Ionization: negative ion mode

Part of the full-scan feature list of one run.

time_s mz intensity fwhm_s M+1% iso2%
268 437.076 1.1e6 48 17 -
268 389.018 6.9e5 28 - -
270 164.072 1.2e6 22 - -
272 174.099 2.3e6 22 - -
273 420.048 7.4e5 33 - -
273 393.049 7.1e5 57 13 67
273 509.079 6.3e5 37 21 8
273 379.070 5.0e5 36 14 -
273 89.025 1.5e7 7 - -
273 421.044 3.2e6 33 14 3
274 410.084 7.3e5 59 - -
276 465.051 8.9e5 50 17 -
278 89.025 1.4e7 9 - -
282 94.981 2.2e6 264 - -
286 258.062 3.8e6 36 11 -
289 409.081 4.7e6 61 - -
297 89.025 5.5e6 67 - -
297 408.084 1.2e6 67 - -
297 367.053 8.7e5 37 - -
297 85.030 7.0e5 123 - -
301 75.009 1.6e6 13 - -
301 171.078 6.4e5 21 8 -
301 128.036 6.4e5 145 - -
307 130.088 4.1e6 12 - -
310 137.105 2.5e6 54 - -
313 135.030 1.6e6 29 - -
330 111.009 1.7e6 61 - -
332 187.025 7.6e5 58 - -
336 111.009 2.1e6 6 - -
340 130.088 3.9e6 24 7 -
342 135.030 2.4e6 30 - -
342 85.030 1.8e6 36 - -
345 112.988 2.4e6 10 - -
346 147.030 4.8e6 10 - -
348 173.010 1.1e7 10 - -
349 191.020 2.6e7 43 - -
349 135.030 2.8e6 10 - -
349 390.037 1.2e6 31 - -
349 144.007 8.1e5 136 - -
351 94.981 1.0e6 24 - -
352 391.034 4.8e6 34 12 4
352 112.988 3.7e6 4 - -
352 349.059 8.5e5 22 - -
352 115.004 6.5e5 102 - -
354 129.020 2.8e7 39 6 -
354 111.009 5.5e6 16 5 -
354 85.030 2.9e6 12 4 -
354 192.023 1.7e6 39 20 -
355 173.010 1.4e7 21 7 1
355 147.030 6.7e6 22 6 1
355 99.009 6.6e6 30 5 1
355 347.027 4.9e6 25 14 -
355 190.036 4.8e6 31 8 -
355 102.020 2.2e6 28 3 -
355 177.041 1.8e6 111 - -
355 87.009 1.5e6 46 - -
355 71.014 1.2e6 25 - -
355 226.997 1.1e6 28 - -
355 83.014 1.1e6 33 - -
355 364.053 1.1e6 24 17 -
355 101.025 9.6e5 28 - -
355 75.009 7.5e5 16 - -
355 234.034 7.3e5 38 - -
357 413.058 5.0e6 30 15 4
357 383.048 4.1e6 24 14 4
357 365.037 1.7e6 19 15 3
357 409.044 1.4e6 33 14 -
357 401.058 1.4e6 28 - -
358 142.999 6.8e6 30 6 1
358 85.030 2.6e6 6 - -
361 233.031 8.2e6 42 - -
361 135.030 3.1e6 7 - -
361 165.041 1.2e6 40 6 -
363 201.089 5.8e5 18 8 58
364 362.042 7.8e5 63 - -
365 363.039 2.9e6 73 13 -
366 154.058 5.3e5 25 - -
367 89.025 2.0e6 50 - -
369 163.025 1.6e7 36 - -
369 355.053 5.7e6 84 14 -
372 103.004 5.0e5 12 - -
373 381.049 6.7e5 61 - -
385 135.030 3.3e6 17 - -
388 334.047 6.3e5 42 - -
391 99.009 2.2e6 5 - -
393 163.025 1.6e7 60 - -
393 335.044 2.8e6 45 - -
394 135.030 3.2e6 14 - -
394 112.988 1.0e6 48 - -
396 75.009 6.6e5 47 - -
405 164.028 9.6e5 92 - -
405 307.048 6.5e5 24 12 -
414 116.072 6.7e5 9 - -
417 391.070 5.0e5 27 - -
419 122.086 1.2e6 17 - -
419 116.072 7.2e5 6 - -
428 114.056 3.5e6 16 6 -
428 437.075 8.7e5 12 18 5
429 128.036 2.4e6 10 6 -
429 120.070 7.9e5 18 - -
430 455.086 3.9e6 11 16 5
430 454.089 7.5e5 13 - -
431 173.010 6.2e6 57 - -
431 377.054 3.3e6 11 11 7
431 175.025 3.1e6 6 8 -
431 146.046 2.3e6 9 7 -
431 454.102 1.6e6 9 13 3
431 394.081 1.2e6 16 15 -
431 254.016 1.1e6 60 - -
431 376.058 8.3e5 12 - -
431 119.035 5.4e5 9 - -
431 323.063 5.3e5 12 14 -
431 223.046 5.0e5 6 - -
432 274.057 1.8e6 9 12 2
432 395.065 7.1e5 19 16 2
432 172.026 1.1e7 9 7 1
432 187.025 9.3e6 7 8 1
432 154.999 1.3e6 9 8 -
432 142.015 1.2e6 9 5 -
432 75.009 1.1e6 10 - -
432 203.020 1.0e6 9 8 -
432 169.015 6.3e5 9 - -
433 304.068 5.2e5 8 - -
436 152.996 5.8e5 12 - -
438 115.004 5.7e6 9 4 1
438 99.009 2.0e6 38 - -
441 423.059 2.8e6 36 14 -
441 391.033 1.8e6 12 13 3
441 191.020 1.8e7 57 7 2
441 383.048 1.7e6 20 16 3
441 174.041 1.1e6 15 6 -
441 409.044 9.1e5 16 13 4
441 422.063 7.1e5 33 - -
441 112.988 6.7e5 6 - -
444 180.067 1.2e6 13 11 -
444 88.004 5.3e5 18 - -
445 190.094 1.9e6 15 - -
447 461.075 1.0e6 15 17 4
447 99.009 1.8e6 17 - -
448 105.019 3.4e6 4 - -
448 88.004 1.1e6 4 - -
448 262.065 9.9e5 18 18 -
450 171.030 1.4e6 23 7 -
451 261.062 9.0e6 18 - -
451 217.036 1.0e6 15 - -
453 375.075 6.0e5 12 - -
454 219.032 2.0e6 12 8 -
456 476.086 1.5e6 18 20 -
456 305.033 7.0e5 16 - -
456 320.044 1.8e6 12 14 6
456 112.988 5.6e5 8 - -
459 421.055 1.3e6 15 - -
460 206.031 1.2e7 24 7 1
460 135.030 4.1e6 18 - -
460 88.004 1.8e6 18 2 -
460 406.044 1.6e6 24 15 -
460 424.053 6.8e5 21 - -
462 112.988 5.6e5 18 - -
464 350.054 8.7e5 37 - -
464 405.049 6.3e5 43 - -
468 171.042 5.4e5 15 - -
469 323.063 6.9e5 25 13 3
470 145.015 1.2e7 61 - -
470 330.047 6.5e5 21 - -
473 130.015 1.6e6 32 - -
474 440.086 5.5e5 42 - -
475 469.101 1.2e6 15 - -
476 209.031 3.2e6 48 - -
476 87.009 1.5e6 48 - -
476 88.004 1.2e6 13 - -
477 99.009 1.8e6 18 - -
477 337.042 1.0e6 29 13 -
477 401.058 7.9e5 33 12 -
479 124.988 1.4e6 7 - -
479 128.983 7.8e5 6 - -
479 173.001 7.0e5 9 - -
479 369.008 6.5e5 12 - -
480 391.033 9.1e5 18 13 -
480 373.023 7.7e5 11 14 -
482 189.005 7.1e5 21 - -
483 345.028 3.3e6 9 13 3
483 99.009 2.2e6 10 - -
483 71.014 9.9e5 18 - -
483 344.032 7.9e5 9 - -
484 363.038 1.8e6 9 12 -
484 381.049 1.2e6 9 13 -
485 173.009 1.5e8 16 7 1
485 142.999 1.0e7 18 5 -
485 94.981 2.3e6 46 - -
485 124.988 1.8e6 13 6 -
485 166.055 7.3e5 21 - -
485 378.049 7.1e5 14 - -
486 343.053 6.3e5 13 14 -
486 335.044 7.9e6 9 11 -
486 317.033 4.3e6 12 11 2
486 355.053 2.6e6 15 13 3
486 309.047 2.5e6 13 - -
486 334.047 1.9e6 9 - -
486 316.037 1.1e6 12 - -
486 323.044 5.6e5 16 - -
488 353.054 1.4e6 13 10 -
488 195.051 1.1e6 12 - -
488 339.075 5.5e5 7 17 -
489 307.049 2.4e7 9 9 -
489 306.052 5.6e6 10 - -
489 249.043 9.2e5 7 - -
489 128.983 1.2e6 15 - -
489 116.983 9.3e5 24 - -
489 201.052 6.7e5 13 - -
489 172.950 5.2e5 9 - -
490 163.025 5.5e7 10 - -
490 75.009 2.4e6 6 - -
492 309.064 1.4e6 14 - -
492 341.019 9.8e5 12 - -
492 135.030 5.2e8 6 9 -
492 154.999 2.1e6 36 - -
492 99.009 1.9e6 7 - -
492 165.029 7.2e5 18 - -
493 279.069 1.2e6 6 - -
493 103.004 1.1e7 13 - -
493 71.014 1.2e6 7 - -
493 101.005 9.2e5 10 - -
493 469.030 6.9e5 6 19 -
495 163.025 5.6e7 7 5 -
495 117.019 4.5e6 7 4 -
495 279.074 5.3e5 9 - -
496 245.044 2.8e6 11 - -
496 299.063 1.2e6 11 - -
496 165.041 7.2e6 13 - -
496 279.038 2.2e6 11 3 -
496 459.045 9.3e5 9 - -
496 391.001 8.8e5 12 19 3
498 271.067 8.7e6 10 - -
498 135.030 1.3e9 7 5 1
498 293.049 2.1e6 11 - -
498 273.073 6.5e5 10 - -
498 321.045 6.0e5 13 - -
499 431.051 4.9e6 8 14 4
499 295.013 4.3e6 9 - -
499 279.053 3.1e8 12 9 2
499 278.057 7.8e7 12 - -
499 313.024 1.5e7 10 9 2
499 75.009 9.7e6 7 - -
499 89.025 3.9e6 15 - -
499 327.058 3.6e6 16 - -
499 87.009 2.0e6 22 - -
499 101.005 1.3e6 4 - -
499 272.071 9.0e5 7 - -
499 349.040 5.8e5 4 - -
502 134.989 4.2e6 7 - -
502 115.004 2.5e6 7 - -
502 135.074 2.0e6 10 - -
502 135.020 1.1e6 15 - -
502 135.041 5.5e5 7 - -
504 129.020 4.0e6 4 - -
504 279.069 9.7e5 4 - -
504 315.058 7.4e5 10 17 -
505 281.052 1.9e7 9 11 2
505 99.009 2.1e6 10 - -
507 309.047 3.0e6 10 15 -
507 158.994 5.7e5 16 - -
507 305.016 5.5e5 12 21 -
508 145.014 8.0e8 7 6 1
508 144.007 1.7e6 16 - -
508 226.013 8.0e5 19 - -
509 323.043 1.7e6 13 - -
510 291.036 2.5e7 9 10 3
510 115.004 1.6e7 13 5 -
510 180.991 1.0e7 12 5 38
510 174.041 9.1e6 28 - -
510 129.020 6.4e6 6 - -
510 96.970 5.8e6 12 - -
510 289.038 5.5e6 11 10 -
510 337.042 3.8e6 13 - -
510 99.009 2.6e6 7 - -
510 161.009 2.5e6 43 - -
510 214.997 1.9e6 12 - -
510 288.041 1.4e6 11 - -
510 197.808 1.3e6 15 - -
510 199.805 8.4e5 15 - -
511 98.967 2.3e6 21 - -
511 195.811 1.1e6 15 - -
511 145.004 8.2e5 10 - -
511 145.024 8.1e5 15 - -
511 216.994 5.9e5 10 - -
513 173.009 1.7e7 6 - -
513 145.060 3.1e6 10 - -
513 190.036 1.6e6 50 - -
513 210.983 6.7e5 24 - -
514 129.020 6.7e6 44 - -
514 335.043 3.6e6 13 - -
514 208.986 2.0e6 24 - -
514 128.036 1.0e6 28 - -
514 246.026 9.7e5 13 - -
514 192.023 9.7e5 21 - -
514 334.047 8.0e5 13 - -
514 175.044 6.2e5 24 - -
514 127.004 5.9e5 12 - -
514 338.045 5.7e5 12 22 -
515 318.064 1.2e6 20 10 -
516 142.999 2.5e6 15 9 19
516 118.051 5.3e5 15 - -
517 145.022 2.0e6 15 - -
518 173.009 1.7e7 12 - -
518 163.025 7.9e6 15 - -
518 75.009 1.6e6 18 - -
518 135.036 1.2e6 13 - -
518 134.046 5.5e5 12 - -
520 136.033 7.7e6 15 - -
520 313.024 1.1e6 12 - -
520 134.989 7.6e5 9 - -
521 135.025 9.5e5 16 - -
523 201.052 4.7e6 13 8 -
523 115.004 2.8e6 9 - -
523 87.009 2.3e6 24 - -
523 281.058 6.4e5 10 - -
524 327.058 1.5e6 13 10 8
524 318.097 5.4e5 12 17 -
524 345.076 9.7e5 12 18 -
524 141.031 5.6e5 13 - -
526 130.051 1.3e6 15 - -
526 171.007 7.4e5 12 - -
529 195.051 3.3e6 15 6 -
529 99.009 2.0e6 6 - -
529 89.025 1.2e6 35 - -
529 111.009 1.2e6 16 - -
529 439.149 6.4e5 13 18 -
530 309.064 7.3e6 12 10 -
530 308.068 1.8e6 12 - -
530 165.041 1.7e7 15 5 1
532 339.075 2.1e6 11 11 -
532 311.062 7.3e5 12 11 2
532 145.020 5.0e5 12 - -
532 338.079 5.0e5 10 - -
535 146.018 4.9e6 15 - -
535 365.054 8.1e5 15 - -
535 71.014 7.3e5 16 - -
535 383.065 5.2e5 13 - -
536 145.008 5.4e5 6 - -
538 115.004 2.2e6 13 - -
539 353.054 1.4e6 37 12 -
539 265.057 5.9e5 16 - -
539 94.981 2.6e6 37 - -
539 99.009 2.1e6 10 - -
539 130.015 5.0e5 52 - -
542 226.997 7.0e6 21 7 33
542 383.048 5.5e5 15 12 -
544 319.049 3.2e6 6 14 8
544 318.052 8.2e5 7 - -
545 146.059 1.7e7 10 6 -
545 375.038 3.2e6 6 14 5
545 349.059 1.8e6 9 14 -
545 128.049 1.1e6 10 - -
546 662.105 5.4e5 12 - -
547 393.049 1.6e6 7 14 5
547 365.037 1.1e6 10 - -
547 374.043 1.1e6 63 - -
547 392.053 5.2e5 5 - -
548 71.014 1.3e6 7 - -
548 189.004 1.1e6 13 - -
550 175.025 2.1e9 6 - -
550 211.002 6.1e5 7 - -
551 174.017 6.3e6 34 - -
551 351.075 8.6e5 4 - -
552 87.009 1.3e7 9 - -
552 86.001 1.6e6 7 - -
552 234.992 5.4e5 17 - -
554 175.025 2.9e9 4 - -
554 838.142 1.2e6 13 - -
555 112.988 1.1e6 26 - -
555 311.062 6.1e5 4 - -
557 176.028 2.3e8 26 17 -
557 115.004 6.6e7 25 5 -
557 87.009 1.7e7 6 - -
557 113.024 4.5e6 29 - -
557 350.050 7.8e5 6 - -
558 175.017 2.6e7 15 7 -
558 175.002 3.8e6 4 - -
558 375.003 2.1e6 25 - -
558 393.014 1.2e6 22 - -
558 231.063 6.8e5 6 - -
558 535.075 6.6e5 28 - -
560 175.085 1.4e7 17 - -
561 175.001 2.8e6 23 - -
561 175.043 2.1e6 10 - -
561 131.035 1.4e6 31 - -
561 351.035 9.0e5 15 - -
561 157.014 7.2e5 12 - -
563 87.009 1.6e7 16 - -
563 187.008 1.2e6 22 - -
563 354.065 7.1e5 16 - -
563 421.097 6.7e5 12 - -
563 389.014 6.3e5 27 - -
564 174.964 1.4e7 29 - -
564 114.020 5.0e6 16 - -
564 178.033 2.9e6 26 - -
564 175.051 2.7e6 18 - -
564 86.001 2.5e6 19 - -
564 85.030 1.8e6 35 - -
564 101.025 1.6e6 82 - -
